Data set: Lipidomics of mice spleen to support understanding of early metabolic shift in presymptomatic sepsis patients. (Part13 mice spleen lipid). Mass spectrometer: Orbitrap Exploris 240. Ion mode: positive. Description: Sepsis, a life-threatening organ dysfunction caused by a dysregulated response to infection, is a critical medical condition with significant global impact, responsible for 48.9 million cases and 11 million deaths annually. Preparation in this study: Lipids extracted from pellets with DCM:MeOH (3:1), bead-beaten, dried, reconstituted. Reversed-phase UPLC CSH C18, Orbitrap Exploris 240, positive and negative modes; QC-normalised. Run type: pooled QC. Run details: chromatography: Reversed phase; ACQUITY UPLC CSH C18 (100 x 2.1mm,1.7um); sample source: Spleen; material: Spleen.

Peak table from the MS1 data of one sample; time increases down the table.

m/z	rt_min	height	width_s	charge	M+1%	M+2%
448.099	3.18	1.4e6	4	-	-	-
593.442	3.18	6.0e5	4	2	67	-
655.101	3.18	5.3e5	3	-	-	-
706.170	3.20	1.5e6	3	1	64	56
770.667	3.20	8.1e5	6	-	-	-
511.257	3.20	7.5e5	6	-	-	-
597.116	3.21	4.2e6	4	-	-	-
642.175	3.21	3.8e6	3	1	62	46
579.106	3.21	2.9e6	6	1	48	39
598.116	3.21	2.8e6	4	-	-	-
431.068	3.21	2.5e6	3	-	-	-
599.114	3.21	1.8e6	4	1	45	21
597.155	3.21	7.9e5	4	-	-	-
719.172	3.21	7.6e5	2	-	-	-
900.124	3.21	5.9e5	2	1	59	-
718.172	3.21	5.9e5	3	-	-	-
696.098	3.21	5.6e5	3	-	-	-
660.224	3.21	5.5e5	2	-	-	-
656.190	3.22	1.7e6	3	1	41	-
659.228	3.22	1.2e6	3	-	-	-
633.148	3.22	9.1e5	2	-	-	-
571.429	3.22	7.7e5	3	-	-	-
619.099	3.22	7.5e5	2	-	-	-
342.018	3.23	5.5e5	3	-	-	-
658.202	3.24	6.0e6	3	1	45	41
564.251	3.24	3.8e6	4	1	59	30
359.029	3.24	3.5e6	4	1	35	22
203.086	3.24	1.9e6	5	-	-	-
543.133	3.24	1.5e6	3	-	-	-
536.220	3.24	1.4e6	3	-	-	-
446.080	3.24	1.2e6	3	-	-	-
462.147	3.24	1.1e6	4	-	-	-
341.018	3.24	9.9e5	4	-	-	-
527.160	3.24	6.9e5	3	-	-	-
207.034	3.24	6.0e5	5	-	-	-
221.086	3.24	4.9e5	7	-	-	-
635.128	3.25	3.9e6	4	1	51	38
686.236	3.25	3.7e6	3	1	54	52
672.219	3.25	2.5e6	3	1	59	38
651.101	3.25	2.2e6	3	1	49	-
281.053	3.25	1.3e6	7	-	-	-
413.266	3.25	7.7e5	4	-	-	-
595.134	3.26	2.9e6	3	1	59	-
523.096	3.26	2.8e6	3	1	47	31
403.278	3.26	6.5e5	4	-	-	-
976.533	3.26	6.2e5	3	1	76	-
537.148	3.27	4.3e6	5	-	-	-
391.284	3.27	2.7e6	4	1	31	-
464.374	3.27	2.3e6	3	1	45	-
536.165	3.27	1.2e6	3	-	-	-
579.197	3.27	9.4e5	3	-	-	-
621.101	3.27	9.4e5	4	-	-	-
580.194	3.27	8.6e5	3	-	-	-
581.192	3.27	6.3e5	3	-	-	-
415.037	3.28	3.9e6	5	1	42	26
582.207	3.28	3.5e6	5	1	46	35
559.131	3.28	2.8e6	5	1	50	29
596.223	3.28	2.5e6	13	1	52	32
575.105	3.28	2.4e6	5	1	49	42
834.275	3.28	1.0e6	4	1	74	65
489.055	3.28	8.5e5	3	-	-	-
622.103	3.28	6.2e5	3	-	-	-
779.212	3.29	7.3e6	4	1	74	38
431.068	3.29	3.5e6	5	1	41	26
299.062	3.29	2.4e6	5	1	22	-
505.086	3.29	2.2e6	4	1	41	-
283.030	3.29	6.4e5	3	-	-	-
628.263	3.29	5.1e5	4	-	-	-
632.193	3.30	3.7e6	6	1	30	-
649.124	3.30	2.8e6	5	1	60	58
684.258	3.30	2.5e6	5	1	64	48
764.159	3.30	2.4e6	5	1	77	60
672.243	3.30	1.8e6	6	1	46	16
241.074	3.30	1.1e6	3	-	-	-
642.210	3.30	1.1e6	4	1	63	-
552.161	3.30	9.1e5	3	1	41	-
806.244	3.30	6.5e5	4	1	56	-
654.126	3.30	5.8e5	10	-	-	-
729.122	3.30	5.2e5	4	-	-	-
688.162	3.32	4.5e6	6	1	67	45
633.150	3.32	3.2e6	5	1	63	39
672.136	3.32	5.8e5	3	1	55	-
444.405	3.34	5.8e6	3	1	33	5
259.190	3.34	3.9e6	3	1	14	-
409.272	3.34	2.4e6	3	1	25	-
241.180	3.34	8.7e5	3	1	15	-
388.342	3.34	6.9e5	3	1	19	-
763.606	3.34	6.7e5	3	-	-	-
416.374	3.35	6.9e6	3	1	25	4
840.157	3.35	3.5e6	4	1	73	66
430.389	3.35	3.0e6	4	1	35	-
896.220	3.35	1.6e6	4	1	85	67
868.189	3.35	9.6e5	5	-	-	-
869.190	3.35	8.9e5	4	1	72	32
690.141	3.37	2.4e6	3	1	68	52
838.178	3.38	6.3e5	9	1	85	-
588.447	3.38	5.5e5	4	1	40	-
778.212	3.40	6.3e6	5	1	68	55
524.130	3.40	1.9e6	4	1	50	35
613.145	3.40	1.3e6	3	-	-	-
452.446	3.40	1.1e6	3	1	29	-
806.244	3.40	7.0e5	4	-	-	-
674.288	3.40	4.9e5	3	1	28	-
582.171	3.41	5.7e5	6	1	51	33
834.275	3.41	5.4e5	4	1	77	74
461.151	3.44	4.0e6	3	1	41	23
499.107	3.44	1.5e6	3	1	41	38
375.095	3.44	1.1e6	4	1	29	-
483.134	3.44	5.0e5	3	-	-	-
670.242	3.45	6.6e6	5	1	56	-
684.258	3.45	4.9e6	4	1	56	27
298.082	3.45	3.5e6	4	-	-	-
649.124	3.45	3.5e6	4	1	58	-
281.051	3.45	2.5e6	5	1	17	15
482.173	3.45	2.3e6	3	1	27	-
299.078	3.45	2.3e6	4	1	13	-
634.149	3.45	2.2e6	2	-	-	-
239.095	3.45	1.8e6	3	-	-	-
221.084	3.45	1.7e6	4	-	-	-
506.209	3.45	1.6e6	3	1	44	22
596.161	3.45	1.5e6	2	-	-	-
642.207	3.45	7.8e5	4	1	41	-
723.588	3.46	7.1e6	4	1	46	10
362.298	3.46	6.0e6	4	2	46	-
429.089	3.46	5.9e6	4	1	36	23
613.169	3.46	3.5e6	4	1	35	-
503.107	3.46	3.5e6	3	1	47	31
447.099	3.46	2.5e6	4	1	43	28
415.037	3.46	1.6e6	5	1	39	24
612.168	3.47	4.9e6	5	-	-	-
202.078	3.47	4.0e6	5	1	12	-
523.096	3.47	3.5e6	3	1	49	40
563.074	3.47	2.0e6	3	1	53	35
697.100	3.47	8.8e5	4	1	63	34
203.086	3.47	7.9e5	5	-	-	-
476.004	3.47	7.3e5	3	-	-	-
655.194	3.47	6.7e5	3	-	-	-
566.176	3.47	6.6e5	4	-	-	-
651.102	3.48	7.4e6	4	1	49	44
672.218	3.48	6.2e6	4	1	60	50
686.233	3.48	2.7e6	4	-	-	-
579.105	3.48	2.0e6	4	1	54	36
687.235	3.48	2.0e6	4	1	70	28
640.231	3.48	2.0e6	4	1	48	29
475.004	3.48	1.3e6	3	-	-	-
388.394	3.48	1.1e6	42	-	-	-
688.162	3.49	2.2e6	5	-	-	-
690.161	3.49	1.0e6	3	-	-	-
674.286	3.49	6.4e5	4	-	-	-
671.135	3.51	1.4e6	4	1	61	46
653.127	3.52	1.0e6	4	-	-	-
716.193	3.52	8.1e5	4	1	61	-
654.127	3.52	7.5e5	4	-	-	-
512.467	3.52	6.1e5	4	1	35	-
655.125	3.52	5.4e5	3	-	-	-
835.276	3.52	5.1e5	4	1	76	35
746.203	3.53	1.2e6	3	1	66	53
718.170	3.53	1.1e6	3	1	57	45
834.274	3.53	5.9e5	4	-	-	-
558.406	3.53	5.6e5	3	1	44	-
690.140	3.54	5.9e6	3	1	66	51
473.318	3.56	1.4e6	4	-	-	-
896.221	3.56	7.4e5	5	1	86	67
841.163	3.56	6.7e5	5	-	-	-
546.407	3.57	2.4e6	4	1	33	-
584.452	3.57	7.9e5	3	-	-	-
248.059	3.58	9.9e5	4	-	-	-
489.055	3.58	8.6e5	3	1	49	-
226.042	3.58	6.3e5	3	-	-	-
503.107	3.59	6.9e6	3	1	41	24
202.078	3.59	6.8e6	4	1	16	-
297.082	3.59	6.7e6	5	-	-	-
559.074	3.59	5.6e6	4	1	46	44
281.051	3.59	4.3e6	5	1	20	9
368.425	3.59	4.0e6	4	1	33	-
300.061	3.59	3.4e6	5	-	-	-
225.043	3.59	2.8e6	4	-	-	-
301.058	3.59	2.2e6	5	-	-	-
539.091	3.59	2.0e6	4	-	-	-
543.101	3.59	1.8e6	4	1	41	45
564.160	3.59	1.6e6	4	1	46	-
225.061	3.59	1.3e6	3	-	-	-
505.086	3.59	1.2e6	8	-	-	-
539.102	3.59	1.2e6	4	-	-	-
224.063	3.59	1.2e6	4	-	-	-
227.022	3.59	9.9e5	4	-	-	-
842.158	3.59	7.4e5	6	-	-	-
633.150	3.59	6.9e5	5	-	-	-
322.078	3.59	6.6e5	4	-	-	-
596.157	3.59	5.4e5	6	-	-	-
552.160	3.60	2.0e6	5	1	40	-
203.086	3.60	1.6e6	4	-	-	-
838.178	3.60	1.4e6	4	1	68	44
298.082	3.60	1.2e6	5	-	-	-
632.194	3.60	9.4e5	11	1	50	-
803.141	3.60	8.6e5	5	1	56	74
658.226	3.60	6.7e5	9	-	-	-
507.084	3.60	6.2e5	5	-	-	-
341.108	3.60	5.3e5	5	-	-	-
283.030	3.60	4.9e5	5	-	-	-
852.231	3.61	1.4e6	3	1	82	56
688.198	3.61	1.2e6	3	-	-	-
689.199	3.61	1.1e6	4	-	-	-
690.197	3.61	7.9e5	3	-	-	-
855.229	3.61	7.4e5	3	-	-	-
535.133	3.62	5.3e5	3	-	-	-
723.588	3.63	4.9e6	5	1	49	12
362.298	3.63	2.5e6	4	2	50	-
499.107	3.63	1.4e6	4	1	43	36
483.133	3.63	8.6e5	4	-	-	-
688.162	3.65	4.3e6	5	1	61	46
598.111	3.65	5.6e5	10	1	56	40
312.326	3.66	1.0e6	3	1	21	-
716.193	3.66	6.0e5	4	1	64	44
614.178	3.66	5.1e5	5	1	52	49
562.402	3.68	1.0e6	4	1	45	-
476.329	3.70	6.9e6	3	1	37	-
504.360	3.70	6.0e6	3	1	35	-
762.180	3.70	3.0e6	5	-	-	-
518.376	3.70	2.2e6	3	1	33	-
582.208	3.70	7.2e5	3	1	50	-
747.153	3.70	6.3e5	4	-	-	-
763.182	3.71	2.4e6	5	1	66	-
546.407	3.71	1.0e6	3	-	-	-
747.261	3.73	4.5e6	9	-	-	-
227.451	3.74	4.8e6	6	-	-	-
248.059	3.74	4.0e6	6	-	-	-
268.978	3.75	7.4e6	5	-	-	-
225.061	3.75	7.4e6	5	-	-	-
389.112	3.75	3.4e6	5	-	-	-
729.225	3.76	6.3e6	6	-	-	-
716.229	3.76	5.3e6	9	1	65	-
341.018	3.76	3.4e6	4	-	-	-
281.051	3.77	6.0e6	5	-	-	-
743.240	3.77	5.6e6	6	-	-	-
748.260	3.78	3.4e6	3	-	-	-
503.107	3.79	2.4e6	3	-	-	-
577.126	3.80	2.7e6	3	-	-	-
521.118	3.82	7.6e6	5	-	-	-
762.179	3.82	3.9e6	3	1	63	-
633.152	3.82	3.8e6	3	1	61	-
523.116	3.82	2.2e6	3	-	-	-
735.241	3.82	1.3e6	4	-	-	-
554.176	3.83	2.7e6	33	1	54	-
650.126	3.83	1.3e6	3	-	-	-
656.226	3.84	2.8e6	5	1	66	-
499.334	3.84	1.2e6	4	-	-	-
572.422	3.85	3.3e6	5	1	44	-
852.232	3.85	1.5e6	4	1	82	98
388.394	3.86	1.2e6	46	-	-	-
719.228	3.86	8.4e5	5	-	-	-
354.409	3.87	2.2e6	5	1	25	-
612.164	3.87	2.0e6	5	1	61	26
556.174	3.87	9.6e5	32	-	-	-
669.155	3.89	3.2e6	3	1	54	45
709.147	3.89	1.4e6	3	-	-	-
711.146	3.89	9.1e5	3	1	69	-
710.145	3.90	1.1e6	3	-	-	-
762.256	3.90	7.3e5	5	1	67	-
492.193	3.90	6.9e5	5	-	-	-
748.237	3.90	6.3e5	3	-	-	-
840.158	3.90	6.0e5	3	-	-	-
765.178	3.90	5.1e5	5	-	-	-
838.177	3.94	5.0e5	3	1	65	-
338.342	3.95	3.1e6	4	1	26	-
860.544	3.95	1.3e6	5	1	51	-
582.171	3.95	1.0e6	4	1	59	39
675.677	3.95	8.1e5	3	-	-	-
654.126	3.95	5.5e5	6	-	-	-
709.167	3.95	4.9e5	4	-	-	-
340.394	3.96	3.0e6	5	1	31	-
522.204	3.96	6.3e5	8	1	38	-
744.224	3.97	5.5e6	4	1	58	50
716.193	3.97	2.3e6	5	1	67	42
653.124	3.97	6.9e5	5	-	-	-
730.209	3.97	6.6e5	10	-	-	-
655.123	3.97	5.0e5	6	-	-	-
709.091	3.98	5.2e5	4	1	55	53
612.164	4.02	1.6e6	6	1	61	33
836.253	4.03	1.5e6	3	1	75	65
808.222	4.03	1.0e6	3	1	76	71
419.316	4.03	8.7e5	16	-	-	-
785.146	4.03	5.9e5	3	1	71	74
928.230	4.03	5.1e5	7	1	78	63
780.190	4.04	1.7e6	3	1	71	53
611.167	4.04	9.0e5	6	-	-	-
711.201	4.04	7.6e5	3	1	55	39
765.181	4.04	7.2e5	7	-	-	-
558.406	4.04	4.9e5	3	-	-	-
760.254	4.05	7.1e6	4	1	70	51
709.148	4.05	6.8e6	5	1	61	44
746.238	4.05	5.9e6	5	1	70	56
725.121	4.05	3.2e6	5	1	56	49
586.439	4.05	1.8e6	4	1	43	12
850.179	4.05	1.7e6	5	1	72	66
805.120	4.05	1.3e6	4	1	66	74
597.114	4.05	1.1e6	3	1	43	32
513.349	4.05	1.1e6	4	1	41	-
840.158	4.05	9.9e5	4	1	71	57
896.218	4.05	7.6e5	4	1	77	65
864.195	4.05	7.3e5	5	1	78	84
878.210	4.05	7.1e5	5	1	79	51
868.189	4.05	6.6e5	4	1	66	44
718.208	4.05	5.5e5	3	1	69	47
731.209	4.05	5.0e5	5	-	-	-
572.422	4.07	4.8e5	3	-	-	-
579.104	4.08	6.1e5	5	1	58	-
538.181	4.09	6.2e6	5	1	48	34
656.226	4.09	2.8e6	10	1	55	43
836.544	4.09	1.7e6	9	-	-	-
600.146	4.09	1.3e6	9	-	-	-
598.148	4.10	3.0e6	4	-	-	-
908.294	4.10	1.0e6	5	1	79	72
447.099	4.10	8.5e5	9	1	43	-
880.261	4.10	7.6e5	3	1	66	75
398.399	4.10	6.3e5	4	-	-	-
650.125	4.10	6.0e5	5	1	49	-
664.286	4.11	1.4e6	3	1	62	43
489.055	4.12	3.1e6	4	1	45	26
637.185	4.12	9.2e5	5	-	-	-
685.186	4.13	5.2e6	4	-	-	-
577.127	4.13	3.9e6	4	1	54	38
686.188	4.13	3.9e6	4	-	-	-
687.186	4.13	2.9e6	4	-	-	-
746.261	4.13	2.8e6	4	1	42	-
716.228	4.13	1.5e6	5	1	63	-
684.202	4.13	9.1e5	4	-	-	-
445.120	4.14	6.7e6	5	1	38	23
707.170	4.14	4.9e6	4	1	57	49
723.143	4.14	4.7e6	4	1	71	54
759.276	4.14	2.8e6	5	-	-	-
760.277	4.14	2.4e6	3	-	-	-
357.067	4.14	7.7e5	7	-	-	-
355.070	4.15	3.3e6	7	-	-	-
415.037	4.15	1.5e6	5	-	-	-
359.028	4.15	1.1e6	6	-	-	-
766.156	4.15	9.8e5	4	-	-	-
622.238	4.15	8.0e5	5	-	-	-
602.178	4.15	7.7e5	5	-	-	-
601.148	4.15	6.3e5	9	-	-	-
638.271	4.16	7.6e6	5	1	50	33
597.173	4.16	3.7e6	3	-	-	-
281.052	4.16	2.2e6	5	1	19	-
536.165	4.16	2.0e6	5	1	45	-
652.285	4.16	1.7e6	3	-	-	-
579.198	4.16	1.7e6	3	1	42	67
623.236	4.16	1.5e6	5	-	-	-
837.549	4.16	1.1e6	5	-	-	-
227.452	4.16	7.8e5	5	-	-	-
492.405	4.16	7.5e5	18	-	-	-
617.153	4.17	3.1e6	5	1	54	45
203.086	4.17	2.5e6	5	-	-	-
209.102	4.17	2.3e6	5	-	-	-
599.151	4.17	1.8e6	9	-	-	-
610.239	4.17	1.6e6	5	1	52	-
223.060	4.17	1.3e6	3	-	-	-
1006.767	4.17	1.2e6	3	-	-	-
601.180	4.17	1.1e6	5	-	-	-
634.150	4.17	8.0e5	12	-	-	-
336.260	4.17	6.2e5	3	-	-	-
239.095	4.17	5.1e5	5	-	-	-
503.888	4.19	3.8e6	5	2	60	-
649.125	4.20	1.4e6	7	1	56	-
504.892	4.20	9.2e5	5	-	-	-
595.160	4.20	8.7e5	4	-	-	-
633.150	4.21	1.5e6	11	-	-	-
878.209	4.21	1.2e6	3	1	72	71
850.178	4.21	1.1e6	3	-	-	-
441.297	4.21	7.8e5	3	-	-	-
851.180	4.22	1.0e6	4	1	86	39
732.187	4.22	6.0e5	3	-	-	-
865.195	4.22	5.1e5	3	-	-	-
670.242	4.23	2.6e6	54	1	60	-
852.230	4.26	5.5e6	6	1	77	66
778.211	4.26	1.3e6	5	1	67	59
431.068	4.26	8.6e5	14	-	-	-
653.124	4.26	6.4e5	6	-	-	-
758.276	4.27	6.1e6	5	1	70	54
744.261	4.27	4.0e6	5	1	67	49
723.143	4.27	3.7e6	5	1	64	52
505.087	4.27	3.6e6	5	1	44	31
707.169	4.27	3.5e6	4	1	66	48
670.178	4.27	1.8e6	5	-	-	-
521.118	4.28	1.7e6	5	1	45	33
224.128	4.29	9.1e5	54	-	-	-
538.181	4.30	4.2e6	5	1	48	33
812.544	4.30	2.3e6	5	1	57	16
431.104	4.30	7.0e5	5	1	40	26
795.518	4.30	5.7e5	5	1	54	-
656.190	4.33	7.8e5	14	1	58	41
598.149	4.34	2.2e6	5	1	56	42
926.250	4.35	1.4e6	5	1	84	79
223.064	4.35	1.4e6	14	-	-	-
764.270	4.36	7.1e5	7	-	-	-
856.512	4.36	5.0e5	6	1	57	-
670.468	4.37	1.9e6	5	1	59	-
850.179	4.37	1.7e6	5	1	72	65
711.112	4.37	6.9e5	6	-	-	-
865.195	4.37	6.9e5	5	1	78	52
764.106	4.37	6.9e5	6	-	-	-
